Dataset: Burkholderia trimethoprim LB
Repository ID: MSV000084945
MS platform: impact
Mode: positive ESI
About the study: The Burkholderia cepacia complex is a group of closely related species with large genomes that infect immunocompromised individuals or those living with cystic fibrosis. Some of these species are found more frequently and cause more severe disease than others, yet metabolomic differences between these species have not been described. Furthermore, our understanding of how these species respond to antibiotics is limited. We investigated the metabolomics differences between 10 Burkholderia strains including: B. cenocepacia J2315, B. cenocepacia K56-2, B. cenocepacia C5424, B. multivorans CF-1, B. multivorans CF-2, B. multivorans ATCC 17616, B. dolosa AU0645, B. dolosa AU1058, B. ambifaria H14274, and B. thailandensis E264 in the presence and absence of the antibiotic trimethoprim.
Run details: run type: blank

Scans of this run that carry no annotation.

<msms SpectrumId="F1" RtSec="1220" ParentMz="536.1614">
<mz>73.046 147.065 149.044 150.046 167.054 207.032 221.084 223.064 225.043 239.095 281.051 282.051 283.031 299.061 300.063 301.059 326.966 341.017 344.976 359.029 415.036 503.107 504.108 505.106 519.137 520.136 521.136 536.164</mz>
<abundance>2600 2795 5205 609 2002 485 775 526 1211 997 8261 2014 1036 9999 2568 946 773 578 1814 949 1396 2961 1548 1113 1930 1001 687 1706</abundance>
</msms>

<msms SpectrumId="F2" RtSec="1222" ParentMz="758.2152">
<mz>73.046 147.065 149.044 150.045 167.055 207.032 221.084 222.084 223.064 225.042 239.095 240.096 266.998 281.051 282.051 283.049 285.009 299.061 300.063 301.059 326.967 341.018 342.018 343.015 344.977 355.069 356.071 359.028 360.029 361.027 415.036 416.038 429.088 503.109 504.106 758.220</mz>
<abundance>7402 6894 8100 1205 2458 3298 5746 1057 872 4587 4502 801 1409 8822 1656 1208 1891 9999 2939 1048 1687 4748 1362 821 2236 2937 922 6391 1911 1141 2435 899 1885 1577 961 9174</abundance>
</msms>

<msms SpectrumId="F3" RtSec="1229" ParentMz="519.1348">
<mz>73.047 74.048 147.066 148.067 149.045 150.046 167.055 207.033 221.084 223.064 225.043 226.043 239.094 265.019 281.052 282.052 283.036 299.062 300.062 301.060 326.965 327.966 341.019 344.976 345.975 359.028 415.037 416.037 503.107 504.108</mz>
<abundance>3862 318 3679 646 5849 735 2025 620 931 633 1440 468 1118 603 7475 2003 1525 9999 2561 763 878 398 569 1272 455 741 1883 916 1586 766</abundance>
</msms>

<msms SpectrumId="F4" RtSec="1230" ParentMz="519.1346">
<mz>73.047 91.057 147.066 148.067 149.045 150.046 165.076 167.056 207.033 221.085 223.065 225.042 239.096 240.095 265.020 281.051 282.051 283.032 297.084 299.062 300.063 301.059 326.966 327.967 341.019 344.977 345.977 359.030 415.037 416.036 417.037 503.107 504.109 505.108 519.139</mz>
<abundance>3293 292 4126 464 5620 580 235 1780 571 964 603 1311 945 282 765 7109 1643 995 315 9999 1911 932 968 272 594 1407 500 762 1837 773 352 1495 673 533 227</abundance>
</msms>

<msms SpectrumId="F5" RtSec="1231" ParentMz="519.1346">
<mz>73.047 74.047 147.066 148.067 149.045 150.045 151.043 167.056 168.056 207.032 221.084 223.063 225.044 226.045 239.095 265.021 266.999 281.051 282.052 283.035 284.032 299.062 300.062 301.060 324.985 326.966 341.019 344.977 345.979 359.029 415.037 416.036 417.035 503.107 504.107 505.106</mz>
<abundance>4736 385 5029 708 6176 648 278 1889 248 949 1093 776 1457 359 881 1061 320 9745 1813 1628 390 9999 2849 1274 218 1461 540 1959 489 776 2612 802 492 1980 898 334</abundance>
</msms>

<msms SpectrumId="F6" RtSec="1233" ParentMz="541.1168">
<mz>73.046 149.044 150.046 282.052 283.050 284.049 299.062 300.064 301.060 302.061 506.102 541.120</mz>
<abundance>157 97 54 58 143 87 65 73 159 101 77 9999</abundance>
</msms>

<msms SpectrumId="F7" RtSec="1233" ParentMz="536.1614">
<mz>73.047 147.065 148.066 149.045 150.045 167.055 207.032 221.084 222.085 223.064 225.043 239.094 240.095 265.019 281.050 282.051 283.047 297.083 299.061 300.062 301.059 326.965 327.964 341.019 344.976 345.977 359.027 415.036 416.037 503.106 504.107 505.105 519.138 520.139 521.136 536.164</mz>
<abundance>2839 3613 405 4375 579 1359 618 1216 260 792 1091 1158 245 503 8207 1507 876 285 9999 2141 1022 956 344 442 1290 384 577 1039 408 3518 1323 928 2114 1023 602 2013</abundance>
</msms>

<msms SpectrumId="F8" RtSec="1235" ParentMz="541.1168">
<mz>73.047 147.066 149.045 282.050 283.049 284.050 301.060 302.063 541.120</mz>
<abundance>103 63 100 113 161 109 150 80 9999</abundance>
</msms>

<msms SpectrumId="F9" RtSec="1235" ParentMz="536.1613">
<mz>73.047 147.065 148.066 149.044 150.045 167.055 207.031 221.084 223.064 225.042 239.095 265.020 281.051 282.051 283.047 285.010 297.082 299.061 300.062 301.060 326.965 327.964 341.018 344.977 345.975 346.975 359.029 415.037 416.038 503.106 504.108 505.105 519.137 520.138 521.136 536.163</mz>
<abundance>2929 3396 353 4572 662 1472 523 1050 815 1083 999 478 8085 1664 1017 288 309 9999 2193 990 1084 210 502 1429 306 256 578 881 370 2903 1222 701 1935 876 417 1627</abundance>
</msms>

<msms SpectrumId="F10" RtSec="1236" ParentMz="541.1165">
<mz>73.046 147.065 149.046 151.042 282.051 283.049 284.051 300.062 301.060 302.059 506.106 522.139 541.120</mz>
<abundance>61 62 101 65 77 122 97 88 170 124 73 55 9999</abundance>
</msms>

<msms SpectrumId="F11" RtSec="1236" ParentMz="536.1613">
<mz>73.047 147.065 148.067 149.044 150.045 167.055 207.032 221.084 222.086 223.064 225.043 239.094 265.019 281.051 282.051 283.047 285.012 297.082 299.062 300.062 301.059 326.965 327.966 341.017 344.978 345.977 359.028 415.037 416.037 503.107 504.108 505.106 519.139 520.138 521.137 536.165</mz>
<abundance>3388 3796 453 4973 616 1839 535 1262 334 828 1296 942 475 8954 2181 1051 301 336 9999 2522 1048 1153 302 517 1411 412 619 1240 319 3344 1490 773 2152 925 607 1712</abundance>
</msms>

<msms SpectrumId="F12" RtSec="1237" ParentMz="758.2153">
<mz>73.047 147.066 148.066 149.045 150.045 167.056 207.032 221.084 222.085 223.064 225.043 226.044 239.095 266.999 281.052 282.052 283.050 285.010 299.062 300.063 301.060 326.966 327.967 341.018 342.019 343.015 344.978 355.071 356.071 359.030 360.030 361.027 415.038 416.038 429.088 758.220</mz>
<abundance>6420 6562 821 6191 649 1162 2920 5912 1260 659 3347 578 2768 1764 9999 2391 972 1401 7387 1780 713 2190 638 6572 1959 853 1767 2802 1028 4809 1455 641 2395 855 583 1332</abundance>
</msms>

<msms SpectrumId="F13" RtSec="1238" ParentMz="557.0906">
<mz>557.095</mz>
<abundance>9999</abundance>
</msms>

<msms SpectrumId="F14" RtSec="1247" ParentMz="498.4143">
<mz>90.977 104.982 118.998 121.013 122.013 122.993 123.011 137.009 138.008 153.003 154.004 155.019 158.964 171.014 172.015 475.400</mz>
<abundance>203 317 558 9999 860 238 414 7504 822 3415 392 1229 224 1789 241 412</abundance>
</msms>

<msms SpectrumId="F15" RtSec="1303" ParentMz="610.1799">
<mz>73.046 147.065 149.045 167.055 209.117 221.084 222.085 225.042 239.095 240.095 266.999 267.999 268.980 281.051 282.052 285.010 286.012 299.062 300.063 303.020 326.967 355.070 356.070 357.068 371.103 400.983 418.995 610.182</mz>
<abundance>7221 2236 3188 1196 610 4021 773 588 3720 731 2729 820 875 3242 715 4963 1033 3713 864 471 634 9999 3110 2059 515 1339 814 8700</abundance>
</msms>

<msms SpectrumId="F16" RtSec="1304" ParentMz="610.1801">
<mz>73.046 74.047 147.065 149.044 167.055 207.033 209.117 221.084 222.084 225.043 239.095 240.097 267.000 268.000 281.051 282.051 285.010 286.011 299.062 300.062 326.966 344.977 355.069 356.070 357.067 371.100 373.081 400.985 401.984 418.997 577.123 610.184</mz>
<abundance>6806 568 3083 3698 1293 427 404 5165 720 735 4682 709 3073 635 3413 925 4611 1329 5024 1504 678 946 9999 3237 1424 687 565 1395 571 908 498 8817</abundance>
</msms>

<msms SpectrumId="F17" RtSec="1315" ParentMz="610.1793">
<mz>73.047 74.048 147.066 148.066 149.045 150.046 167.056 207.032 221.084 222.086 225.044 239.095 240.096 266.999 268.000 268.995 281.052 282.052 283.048 285.010 286.010 287.008 299.062 300.063 326.967 344.978 355.070 356.071 357.069 371.103 400.985 401.986 415.037 418.997 577.127 610.184</mz>
<abundance>7695 608 3325 434 3808 468 846 470 5561 1104 622 3442 684 4760 1002 571 4177 1118 528 4917 1120 542 3833 1036 732 684 9999 3264 1377 531 1644 633 485 870 464 6157</abundance>
</msms>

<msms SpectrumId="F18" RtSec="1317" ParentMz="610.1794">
<mz>73.047 74.047 147.065 148.066 149.045 150.046 167.056 207.033 221.084 222.085 223.082 225.044 239.095 240.096 266.999 268.000 268.980 281.051 282.052 283.049 285.010 286.011 287.008 299.062 300.063 326.966 344.977 355.070 356.071 357.068 400.985 401.985 415.036 418.996 577.126 610.184</mz>
<abundance>7636 500 3281 472 4065 504 837 537 5795 1033 493 728 3413 652 5014 1138 646 4279 1030 488 4785 1135 623 4001 993 788 762 9999 3239 1586 1660 606 484 913 475 6616</abundance>
</msms>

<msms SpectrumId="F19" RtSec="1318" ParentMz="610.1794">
<mz>73.047 74.047 147.066 148.066 149.045 150.045 167.056 221.084 222.086 223.081 225.043 239.095 240.096 266.999 268.000 268.982 281.051 282.052 283.049 285.010 286.011 287.008 299.062 300.062 326.966 344.978 355.070 356.071 357.068 371.101 400.986 401.985 415.038 418.997 577.127 610.184</mz>
<abundance>7802 546 3471 490 3798 467 803 5786 1148 456 634 3274 641 4772 1144 828 4311 1150 500 4707 1001 495 3718 835 834 704 9999 3244 1522 448 1738 595 550 843 461 6318</abundance>
</msms>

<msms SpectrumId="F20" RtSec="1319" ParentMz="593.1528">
<mz>73.047 74.047 91.057 147.066 149.045 150.045 167.056 221.085 222.087 239.095 240.097 267.000 267.998 281.052 282.051 285.010 286.010 287.009 299.063 300.061 355.070 356.071 357.069 418.997</mz>
<abundance>8774 596 533 1877 3252 643 1255 3427 644 2629 687 2093 587 2702 721 4855 823 657 3156 896 9999 3608 1437 889</abundance>
</msms>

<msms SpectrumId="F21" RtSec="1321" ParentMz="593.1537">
<mz>73.047 147.067 149.045 167.056 221.085 222.084 239.095 240.098 266.999 267.999 281.051 282.049 285.009 286.012 299.061 300.063 344.976 355.070 356.070 357.068 371.102 400.985 415.040 418.993</mz>
<abundance>7001 1743 2536 695 2795 487 2939 502 2536 581 2342 429 3518 727 2580 487 526 9999 3576 1412 598 938 582 605</abundance>
</msms>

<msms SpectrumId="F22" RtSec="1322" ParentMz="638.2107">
<mz>638.214</mz>
<abundance>9999</abundance>
</msms>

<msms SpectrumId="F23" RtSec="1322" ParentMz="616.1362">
<mz>73.047 74.047 147.065 149.044 150.045 151.042 221.084 223.082 239.094 241.092 268.996 283.050 284.050 286.009 287.008 301.058 356.071 357.069 358.069 359.068 614.180 616.140</mz>
<abundance>2440 783 670 1168 615 685 1060 1110 558 958 599 845 515 566 995 1129 972 2252 2065 1657 4123 9999</abundance>
</msms>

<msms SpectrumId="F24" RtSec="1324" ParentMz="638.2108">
<mz>638.215</mz>
<abundance>9999</abundance>
</msms>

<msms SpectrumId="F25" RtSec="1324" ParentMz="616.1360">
<mz>73.047 74.048 75.044 147.065 149.044 151.042 221.085 222.086 223.082 239.095 240.096 241.093 268.995 282.052 283.051 287.008 300.062 301.060 356.072 357.067 358.069 359.066 360.068 614.179 616.140</mz>
<abundance>1946 765 732 561 960 596 647 473 1321 528 672 972 918 463 787 1081 588 871 881 2599 1969 1847 763 3731 9999</abundance>
</msms>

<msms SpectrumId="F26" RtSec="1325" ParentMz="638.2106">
<mz>638.215</mz>
<abundance>9999</abundance>
</msms>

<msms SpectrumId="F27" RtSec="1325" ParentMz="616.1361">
<mz>73.047 74.046 75.043 147.066 149.045 151.043 167.054 221.084 222.087 223.082 239.095 241.091 268.997 282.050 283.050 286.010 287.008 288.006 300.063 301.059 356.070 357.068 358.069 359.068 360.066 614.180 616.140</mz>
<abundance>1833 466 825 679 731 583 364 547 560 810 635 890 783 500 784 555 930 450 388 847 669 2446 1804 2334 518 3525 9999</abundance>
</msms>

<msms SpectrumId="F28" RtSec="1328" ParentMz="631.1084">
<mz>631.113</mz>
<abundance>9999</abundance>
</msms>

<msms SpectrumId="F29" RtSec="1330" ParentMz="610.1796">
<mz>73.047 74.047 147.066 148.066 149.045 167.056 207.033 221.084 222.086 223.082 225.043 239.095 240.096 266.999 268.000 268.993 281.051 282.052 283.049 285.010 286.010 287.008 299.062 300.062 326.967 344.977 355.070 356.071 357.068 371.101 400.986 401.987 415.037 418.996 577.126 610.184</mz>
<abundance>6435 461 3161 403 3220 688 478 5346 1048 416 593 2697 536 4558 1100 663 4262 1123 466 4260 1005 442 3476 807 720 622 9999 3222 1512 481 1755 625 496 778 503 6591</abundance>
</msms>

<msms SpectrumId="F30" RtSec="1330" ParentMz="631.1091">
<mz>631.114</mz>
<abundance>9999</abundance>
</msms>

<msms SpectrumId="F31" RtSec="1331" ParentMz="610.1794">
<mz>73.047 74.048 147.065 148.066 149.045 167.055 207.032 221.084 222.085 225.043 239.095 240.096 266.999 267.999 268.983 268.994 281.051 282.052 283.048 285.010 286.010 287.008 299.062 300.063 326.966 344.976 355.070 356.070 357.068 371.101 400.985 401.985 415.037 418.996 577.125 610.183</mz>
<abundance>6840 541 3154 464 3361 665 438 5312 1168 609 2827 520 4609 1032 711 602 4233 1078 508 4069 1030 446 3444 787 774 639 9999 3174 1400 412 1733 643 459 762 451 6435</abundance>
</msms>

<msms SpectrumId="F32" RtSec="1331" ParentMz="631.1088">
<mz>631.112</mz>
<abundance>9999</abundance>
</msms>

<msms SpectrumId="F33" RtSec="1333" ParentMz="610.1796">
<mz>73.047 74.048 147.065 149.045 150.046 167.055 207.033 221.084 222.085 223.082 225.043 239.095 240.096 266.999 267.999 268.996 281.051 282.052 283.049 285.010 286.010 287.008 299.061 300.062 326.966 344.977 355.069 356.070 357.068 371.101 400.985 401.986 415.037 418.995 577.128 610.184</mz>
<abundance>6425 433 3137 3161 431 629 450 5273 978 431 570 2849 537 4687 1045 557 4143 1091 486 4133 898 483 3298 856 735 631 9999 3122 1484 405 1776 648 488 817 488 6655</abundance>
</msms>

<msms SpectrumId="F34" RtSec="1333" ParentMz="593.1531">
<mz>73.047 147.066 149.045 167.058 221.084 222.086 239.094 266.998 281.050 282.051 285.010 286.012 299.063 300.062 355.070 356.070 357.069 371.099 400.986</mz>
<abundance>4345 973 1730 569 3076 541 1919 1637 1731 597 3315 737 2502 692 9999 2780 1566 619 656</abundance>
</msms>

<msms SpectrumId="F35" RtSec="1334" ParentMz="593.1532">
<mz>73.047 74.048 147.066 149.045 167.055 221.085 222.087 239.095 266.999 268.000 281.052 282.053 285.010 286.010 299.062 300.063 355.071 356.072 357.068 371.102 400.984</mz>
<abundance>6166 748 1592 2237 1028 3086 1214 2287 3032 615 2285 496 3715 989 2680 820 9999 3034 1669 602 601</abundance>
</msms>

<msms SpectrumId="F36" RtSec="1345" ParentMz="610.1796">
<mz>73.046 74.047 91.058 147.066 149.044 150.044 167.055 221.084 222.085 225.044 239.095 240.098 241.094 266.999 267.999 268.980 281.050 282.052 285.009 286.009 287.008 299.061 300.062 301.058 326.965 344.977 355.070 356.070 357.069 371.100 400.984 401.986 415.038 418.994 419.995 610.183</mz>
<abundance>9892 666 458 3747 5048 759 1584 5414 1474 710 4292 949 658 4255 944 762 4538 911 6391 1712 765 5122 1374 594 503 1163 9999 3325 1312 591 1788 537 458 1199 544 7348</abundance>
</msms>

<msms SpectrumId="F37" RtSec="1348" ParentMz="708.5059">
<mz>439.203 440.208 495.267 496.271 497.273 551.328 552.331 607.392 608.394 663.453 664.456 708.511</mz>
<abundance>3115 578 9911 3830 534 5327 1960 1867 728 7323 3344 9999</abundance>
</msms>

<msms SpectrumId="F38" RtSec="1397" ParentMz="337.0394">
<mz>98.975 100.990 112.991 131.001 132.006 149.012 151.008 152.010 167.023 169.019 223.050 244.995 245.998 263.005 281.015 337.043</mz>
<abundance>339 179 459 9999 284 3867 6376 236 514 1924 312 5146 347 4145 360 385</abundance>
</msms>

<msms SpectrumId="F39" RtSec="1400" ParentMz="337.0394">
<mz>82.980 98.976 100.991 112.991 131.001 132.005 149.012 151.008 152.012 167.023 169.018 223.049 244.994 263.005 281.016 337.042</mz>
<abundance>174 166 159 493 9999 154 3117 5976 166 475 1522 244 4565 3520 311 370</abundance>
</msms>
